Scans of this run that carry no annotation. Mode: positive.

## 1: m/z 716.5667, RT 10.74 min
177.107,2.1%;184.073,100.0%;184.149,2.1%;252.268,4.6%;264.269,49.2%;265.271,13.5%;272.266,2.4%;282.278,10.5%;283.276,2.1%;339.267,2.1%;506.491,3.9%;518.493,25.6%;519.499,6.5%;520.501,4.1%;536.501,10.8%;536.649,2.0%;537.506,5.0%;577.502,2.5%;698.561,3.0%;699.614,2.2%;700.558,2.3%

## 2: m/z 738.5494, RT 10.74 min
99.118,3.9%;109.068,3.8%;120.967,2.7%;123.113,2.6%;146.982,6.2%;164.160,3.5%;184.073,28.6%;191.102,2.6%;293.149,2.4%;387.292,2.7%;433.278,2.4%;439.188,2.3%;445.374,2.5%;467.382,2.4%;537.532,5.6%;557.440,3.4%;559.503,2.4%;577.539,3.6%;581.438,3.0%;581.517,3.3%;599.478,3.2%;673.578,2.4%;683.491,17.8%;698.534,2.6%;735.500,3.0%;735.557,2.7%;736.503,7.7%;738.551,100.0%

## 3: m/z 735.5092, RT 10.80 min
127.130,8.5%;146.983,11.9%;157.117,7.3%;184.072,100.0%;265.252,11.5%;291.207,5.4%;294.275,5.4%;295.311,5.1%;313.199,6.3%;339.295,6.9%;340.287,10.5%;361.270,8.5%;400.240,8.4%;474.201,5.0%;499.491,6.9%;543.374,6.9%;581.427,9.0%;591.567,8.7%;592.534,8.7%;592.568,12.9%;672.444,8.4%;675.429,5.1%;679.322,6.2%;681.709,6.4%;698.530,6.9%;735.518,42.0%

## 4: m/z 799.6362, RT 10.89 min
86.096,3.0%;87.101,3.0%;164.009,2.9%;176.986,2.1%;184.073,100.0%;185.079,3.9%;185.993,2.1%;195.003,6.8%;315.263,2.7%;459.240,3.1%;621.487,3.1%;656.567,2.6%;659.614,2.7%;736.532,4.1%;737.542,8.6%;738.573,3.1%;745.471,3.6%;757.521,6.1%;759.524,2.5%;762.644,2.5%;794.597,5.6%;795.606,5.8%;796.527,10.5%;796.611,6.7%;797.528,9.7%;797.629,2.5%;799.634,5.3%

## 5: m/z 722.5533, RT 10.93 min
184.073,66.3%;185.077,2.2%;666.491,1.5%;681.479,2.2%;720.587,5.6%;722.553,100.0%

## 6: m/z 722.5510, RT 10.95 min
184.072,46.0%;185.076,3.6%;186.076,1.0%;542.486,1.4%;720.590,3.8%;722.551,100.0%

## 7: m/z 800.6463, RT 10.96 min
117.092,2.9%;139.110,2.2%;184.072,100.0%;185.075,11.8%;186.078,2.3%;195.001,3.5%;223.109,2.7%;233.180,2.6%;237.105,2.7%;265.253,2.2%;390.203,2.5%;393.222,2.3%;395.312,2.3%;401.220,2.3%;460.266,2.4%;621.487,4.8%;659.528,3.4%;688.473,2.3%;737.546,2.3%;745.465,11.2%;757.528,6.0%;759.526,3.4%;796.585,2.1%;797.501,3.5%;797.615,4.7%;798.531,2.1%;798.629,7.5%;800.642,7.5%

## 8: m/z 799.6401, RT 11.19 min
97.101,2.5%;146.978,3.2%;177.108,2.9%;184.074,100.0%;185.075,8.0%;186.073,4.1%;195.003,6.0%;213.147,2.6%;325.132,2.7%;377.085,2.9%;511.378,2.5%;614.514,2.5%;621.471,4.6%;639.456,2.5%;728.504,3.4%;736.527,5.0%;737.520,5.1%;738.541,3.9%;739.558,2.9%;745.483,6.9%;757.521,2.7%;772.615,2.6%;795.610,5.4%;796.524,29.3%;796.612,5.9%;797.519,16.1%;797.624,5.6%;799.646,7.0%

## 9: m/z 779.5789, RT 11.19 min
97.103,4.1%;99.082,2.9%;109.102,5.1%;146.987,2.9%;164.008,5.7%;164.989,2.9%;184.073,100.0%;185.144,4.5%;260.233,3.3%;303.060,2.9%;320.327,3.6%;338.297,2.8%;361.273,8.3%;362.279,2.9%;387.287,15.8%;389.307,3.5%;405.193,3.5%;419.343,3.2%;598.548,4.4%;635.535,3.1%;637.551,5.2%;639.563,4.5%;732.511,7.7%;733.516,5.8%;743.567,3.0%;775.544,2.9%;776.539,8.5%;777.568,5.5%

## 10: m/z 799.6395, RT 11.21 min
105.073,2.8%;164.006,5.8%;184.074,100.0%;184.165,2.7%;184.187,2.7%;185.078,5.9%;185.141,2.6%;185.991,2.6%;187.107,2.6%;195.000,5.6%;236.242,2.8%;353.191,3.0%;447.276,2.5%;655.569,3.4%;659.541,4.5%;728.517,5.2%;737.538,4.4%;743.567,3.8%;745.475,7.0%;757.512,2.5%;758.512,2.6%;759.541,3.3%;795.602,2.6%;795.643,2.8%;796.515,11.8%;796.622,7.3%;797.524,12.4%;799.628,5.0%

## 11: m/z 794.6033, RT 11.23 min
86.096,13.3%;123.115,5.3%;125.000,5.5%;146.982,31.7%;164.012,5.4%;167.977,12.5%;184.071,100.0%;185.075,13.4%;195.000,6.2%;221.057,5.4%;339.296,6.4%;459.250,9.2%;589.555,21.7%;590.544,6.6%;591.566,10.7%;605.552,13.7%;611.548,10.8%;612.571,9.2%;614.560,5.9%;655.563,12.2%;667.495,6.5%;728.517,11.2%;735.528,49.5%;736.532,18.6%;737.542,13.8%;738.533,6.9%;792.604,7.9%;794.596,50.7%

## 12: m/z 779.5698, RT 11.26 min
105.068,2.9%;120.966,4.9%;164.009,15.1%;184.072,100.0%;184.118,5.7%;185.078,12.2%;203.174,4.6%;335.338,3.7%;337.282,4.6%;355.080,5.8%;361.267,5.3%;387.285,8.8%;389.296,4.9%;439.215,3.5%;494.326,2.9%;599.521,3.5%;615.555,3.6%;634.531,4.7%;636.545,3.7%;637.552,3.7%;637.590,3.1%;639.560,3.5%;732.510,3.6%;733.510,9.4%;736.543,6.4%;775.553,3.7%;776.560,10.7%;777.563,9.7%

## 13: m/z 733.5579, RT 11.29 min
95.084,3.6%;107.083,2.9%;109.103,4.0%;113.056,3.5%;133.100,3.8%;141.126,4.0%;164.014,2.8%;181.092,3.7%;184.073,100.0%;185.078,9.2%;196.101,4.1%;237.100,3.1%;276.272,2.8%;294.311,4.3%;308.302,3.3%;313.274,4.6%;339.287,24.5%;340.289,14.3%;341.311,4.0%;420.288,2.9%;460.277,2.8%;473.247,3.3%;525.455,2.7%;533.511,3.8%;589.591,4.1%;591.556,3.1%;667.498,3.0%;730.508,4.2%

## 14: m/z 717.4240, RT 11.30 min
104.103,2.0%;113.062,2.3%;151.114,2.1%;184.073,100.0%;184.111,3.1%;185.077,5.0%;243.135,4.6%;270.117,2.2%;283.288,2.2%;295.165,2.5%;419.231,3.9%;441.215,3.3%;497.278,54.2%;498.280,9.9%;553.380,2.1%;577.514,5.3%;717.413,16.1%

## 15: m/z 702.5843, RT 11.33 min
184.073,100.0%;185.078,4.9%;223.061,2.3%;256.262,3.8%;264.266,3.6%;266.281,4.2%;284.296,9.6%;302.311,4.1%;339.288,7.5%;415.243,2.2%;522.523,38.1%;523.532,8.2%;524.528,4.5%;540.527,11.4%;541.533,6.3%;561.518,2.5%;699.518,3.8%;700.521,2.0%

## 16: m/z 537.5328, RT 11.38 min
105.068,4.8%;109.098,7.1%;111.092,4.4%;175.149,4.9%;195.062,3.5%;221.184,3.5%;250.250,15.7%;251.252,3.4%;262.252,100.0%;263.254,18.3%;264.260,3.6%;280.264,22.3%;281.294,9.8%;282.275,17.3%;283.281,5.6%;294.186,3.9%;299.307,11.5%;351.143,4.9%;462.327,3.3%;475.265,3.6%;535.316,3.4%

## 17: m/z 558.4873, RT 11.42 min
123.041,12.3%;177.115,6.1%;254.144,4.9%;279.164,4.4%;315.188,4.5%;330.155,7.3%;357.197,4.5%;411.336,5.7%;431.339,5.2%;471.417,6.5%;499.341,8.1%;501.473,5.2%;514.295,4.4%;558.486,100.0%

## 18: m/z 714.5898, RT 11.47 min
81.070,9.8%;104.108,9.1%;137.056,9.9%;146.986,9.6%;176.042,6.4%;179.066,6.8%;184.074,22.1%;191.106,8.6%;209.087,9.6%;219.142,6.1%;236.230,10.2%;253.279,8.4%;264.270,100.0%;265.271,13.9%;266.270,6.6%;278.288,7.0%;279.289,16.8%;282.277,10.8%;287.147,9.3%;307.187,6.3%;339.166,8.6%;459.327,6.5%;504.510,6.4%;518.541,7.3%;534.513,12.9%;535.537,6.0%;643.525,11.1%;696.629,10.3%

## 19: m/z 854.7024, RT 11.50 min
146.983,7.6%;184.073,100.0%;185.076,8.3%;209.115,6.0%;217.110,7.6%;354.197,6.2%;355.071,6.5%;358.065,6.4%;431.084,9.0%;470.003,6.7%;571.396,5.5%;588.381,5.5%;639.421,8.3%;645.601,7.3%;668.598,8.9%;728.376,7.9%;736.564,7.4%;744.535,6.6%;768.572,10.8%;785.571,6.9%;788.502,13.7%;792.795,5.5%;795.599,5.8%;796.508,14.1%;809.522,6.5%;823.315,8.0%;852.568,13.0%;854.693,16.2%

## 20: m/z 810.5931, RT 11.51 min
104.106,3.5%;146.981,16.8%;162.958,3.1%;164.991,2.6%;184.072,100.0%;185.078,5.1%;194.116,3.2%;197.040,2.7%;201.168,2.6%;265.246,2.6%;269.224,3.6%;380.200,3.0%;445.153,3.0%;475.284,3.0%;605.540,5.0%;606.548,3.5%;627.525,16.1%;628.543,5.9%;629.532,3.0%;734.562,3.1%;742.572,4.9%;751.464,4.0%;751.523,9.3%;752.523,6.1%;753.629,2.8%;789.555,3.1%;808.592,9.4%;810.594,26.2%

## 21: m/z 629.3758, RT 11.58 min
123.041,7.7%;123.092,6.5%;124.085,7.3%;147.077,9.9%;163.068,6.7%;165.075,5.3%;232.993,5.7%;235.127,5.4%;266.291,12.3%;267.108,9.2%;268.306,26.6%;276.157,7.9%;284.304,11.9%;327.136,7.5%;366.356,7.7%;366.391,6.0%;485.401,8.6%;497.268,7.0%;585.539,17.6%;585.603,5.4%;585.753,5.6%;586.518,5.8%;614.628,7.1%;627.488,7.9%;629.375,100.0%

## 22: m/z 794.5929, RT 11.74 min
146.983,15.2%;164.007,10.9%;184.041,6.3%;184.072,100.0%;185.079,8.4%;195.000,11.6%;227.129,8.8%;268.271,6.0%;339.291,10.0%;514.399,5.5%;541.394,7.2%;604.515,5.5%;605.578,8.7%;606.572,8.0%;611.526,9.3%;615.603,6.7%;632.566,7.0%;651.568,10.3%;655.557,5.6%;655.591,6.8%;735.530,6.3%;736.536,6.1%

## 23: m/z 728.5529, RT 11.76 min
109.098,7.8%;111.120,4.0%;123.040,4.4%;137.061,4.8%;146.980,16.3%;149.135,5.0%;184.074,100.0%;263.232,7.1%;305.282,7.1%;307.296,8.3%;337.276,52.6%;339.287,44.2%;339.326,8.0%;340.299,7.9%;365.312,4.8%;367.324,4.0%;392.290,13.4%;413.201,5.0%;523.475,10.1%;524.466,4.5%;545.451,14.1%;546.466,7.0%;587.542,5.3%;588.545,4.4%;589.553,7.5%;590.560,6.1%;669.454,14.8%;670.447,5.4%

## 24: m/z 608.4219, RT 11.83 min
100.052,10.7%;109.102,7.7%;121.098,7.3%;153.056,6.3%;175.062,8.1%;191.072,5.2%;193.087,4.7%;216.201,5.1%;266.288,13.5%;268.303,6.6%;271.111,6.0%;281.096,5.3%;305.144,8.5%;305.211,5.4%;355.069,5.4%;418.364,6.9%;548.259,5.8%;589.598,5.3%;606.393,5.0%;608.423,100.0%

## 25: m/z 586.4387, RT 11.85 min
98.061,8.2%;147.122,7.2%;171.038,4.2%;180.135,4.8%;184.050,5.8%;185.096,4.6%;193.085,5.2%;207.135,4.8%;215.060,6.1%;321.120,4.8%;324.221,6.1%;341.158,4.1%;362.180,7.1%;418.252,53.4%;419.249,15.7%;473.884,3.9%;474.312,100.0%;475.311,40.0%;476.343,4.2%;530.376,24.3%;531.380,14.9%;532.433,5.6%;583.235,4.5%;583.295,4.4%;583.520,5.9%;586.441,16.3%

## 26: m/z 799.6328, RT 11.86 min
120.966,3.6%;135.121,2.5%;146.986,5.2%;161.128,2.9%;164.010,5.2%;171.100,2.5%;173.152,2.4%;184.074,100.0%;185.083,7.9%;195.001,12.7%;351.186,2.5%;483.308,3.0%;515.276,2.9%;523.519,2.4%;619.469,3.6%;626.533,2.6%;655.572,2.9%;683.482,2.5%;728.521,5.1%;736.530,3.1%;737.534,4.9%;742.572,4.2%;757.518,4.1%;759.526,3.8%;796.521,27.4%;796.614,5.2%;797.524,21.9%;797.599,6.2%

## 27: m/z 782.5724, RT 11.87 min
97.102,7.0%;124.996,4.4%;146.981,13.3%;184.073,100.0%;185.072,8.1%;186.074,3.8%;208.004,4.5%;262.262,5.4%;293.202,4.2%;296.156,4.5%;353.189,4.2%;361.271,9.3%;362.272,5.7%;370.201,4.5%;392.300,5.8%;397.208,3.8%;418.317,4.6%;481.280,4.3%;521.344,5.7%;597.485,8.8%;598.496,4.2%;640.580,4.0%;721.481,6.6%;722.540,4.9%;723.484,6.6%;727.487,5.7%;780.567,19.2%;782.574,11.0%

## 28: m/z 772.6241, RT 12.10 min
120.964,3.1%;125.000,2.6%;146.980,2.9%;164.009,10.4%;184.073,100.0%;185.079,6.5%;195.006,4.6%;565.556,2.3%;633.525,4.0%;709.513,3.5%;710.521,5.0%;711.537,4.6%;727.456,2.2%;731.498,20.4%;731.559,2.7%;732.508,4.8%;733.516,3.0%;769.600,4.1%;770.601,2.7%;772.631,6.8%

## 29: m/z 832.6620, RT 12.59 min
109.098,6.2%;184.073,50.0%;209.077,5.4%;305.199,7.8%;327.175,5.0%;338.274,4.8%;451.286,4.9%;545.508,6.2%;560.511,8.4%;631.562,5.3%;647.505,9.9%;652.594,12.7%;654.613,6.2%;709.544,10.8%;768.607,12.2%;771.487,7.3%;772.494,6.8%;774.574,10.9%;776.584,11.8%;776.646,7.2%;813.630,6.3%;828.695,5.9%;829.398,7.0%;829.582,8.8%;830.560,8.4%;830.704,5.3%;832.663,100.0%

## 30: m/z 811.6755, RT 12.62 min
109.105,4.1%;146.980,14.1%;184.072,100.0%;264.269,46.1%;265.272,3.9%;266.274,3.4%;282.282,8.3%;327.149,2.8%;349.181,2.9%;365.182,3.3%;381.151,2.8%;528.331,2.9%;569.298,3.6%;606.553,6.3%;624.498,6.2%;627.526,6.7%;628.511,2.7%;630.613,8.3%;631.618,7.8%;683.495,6.2%;742.593,4.3%;749.503,5.5%;751.528,6.8%;752.540,6.6%;792.652,3.7%;793.680,5.4%;807.587,3.4%;809.570,6.2%

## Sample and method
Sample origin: Homo sapiens
Mass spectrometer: maXis
Study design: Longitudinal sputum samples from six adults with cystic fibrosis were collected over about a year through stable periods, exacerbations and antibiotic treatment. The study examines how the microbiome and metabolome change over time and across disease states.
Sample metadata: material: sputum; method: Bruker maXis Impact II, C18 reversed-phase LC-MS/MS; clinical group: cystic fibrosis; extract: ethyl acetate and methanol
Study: Longitudinal CF Sputum Samples
